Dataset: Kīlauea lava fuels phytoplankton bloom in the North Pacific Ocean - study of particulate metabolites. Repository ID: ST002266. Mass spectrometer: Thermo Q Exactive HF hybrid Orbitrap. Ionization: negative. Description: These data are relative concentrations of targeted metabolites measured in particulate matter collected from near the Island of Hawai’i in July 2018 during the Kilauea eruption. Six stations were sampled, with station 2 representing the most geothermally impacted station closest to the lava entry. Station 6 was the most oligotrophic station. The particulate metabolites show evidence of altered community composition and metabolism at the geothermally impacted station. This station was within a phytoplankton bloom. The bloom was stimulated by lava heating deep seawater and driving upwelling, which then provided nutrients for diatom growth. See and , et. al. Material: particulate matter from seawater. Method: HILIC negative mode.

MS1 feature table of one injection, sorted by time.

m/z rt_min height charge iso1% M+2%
61.0093 1.43 1.1e5 - - -
210.9316 1.43 8.6e4 - - -
212.0173 1.43 6.6e4 - - -
366.0358 1.44 8.4e4 - - -
317.1400 1.46 2.4e5 - - -
235.9539 1.46 1.4e5 - - -
60.8695 1.47 3.0e5 - - -
192.0458 1.47 1.3e5 - - -
115.0391 1.47 7.7e4 - - -
96.9687 1.47 6.3e4 - - -
265.1485 1.49 2.7e5 - - -
311.1693 1.49 8.5e4 - - -
255.0465 1.51 2.3e5 - - -
297.1535 1.51 1.4e5 - - -
250.1452 1.51 1.1e5 - - -
239.0672 1.51 9.2e4 - - -
560.8765 1.52 1.9e5 - - -
203.0646 1.52 1.7e5 - - -
60.9745 1.52 1.4e5 - - -
162.0250 1.52 1.1e5 - - -
251.0960 1.54 1.5e5 - - -
239.0598 1.54 9.4e4 - - -
323.2232 1.55 3.0e5 - - -
207.1388 1.55 1.4e5 - - -
61.0093 1.55 1.3e5 - - -
239.1292 1.55 1.2e5 - - -
206.0464 1.55 1.2e5 - - -
165.0402 1.55 1.1e5 - - -
273.1864 1.55 6.2e4 - - -
277.1449 1.57 3.0e5 - - -
227.2014 1.57 2.9e5 - - -
89.0233 1.57 1.1e5 - - -
317.2126 1.58 2.7e5 - - -
303.1176 1.58 1.8e5 - - -
221.1545 1.58 1.4e5 - - -
305.0824 1.58 9.3e4 - - -
253.0807 1.60 3.0e5 - - -
61.0037 1.60 1.5e5 - - -
60.9792 1.60 1.4e5 - - -
236.1055 1.60 1.4e5 - - -
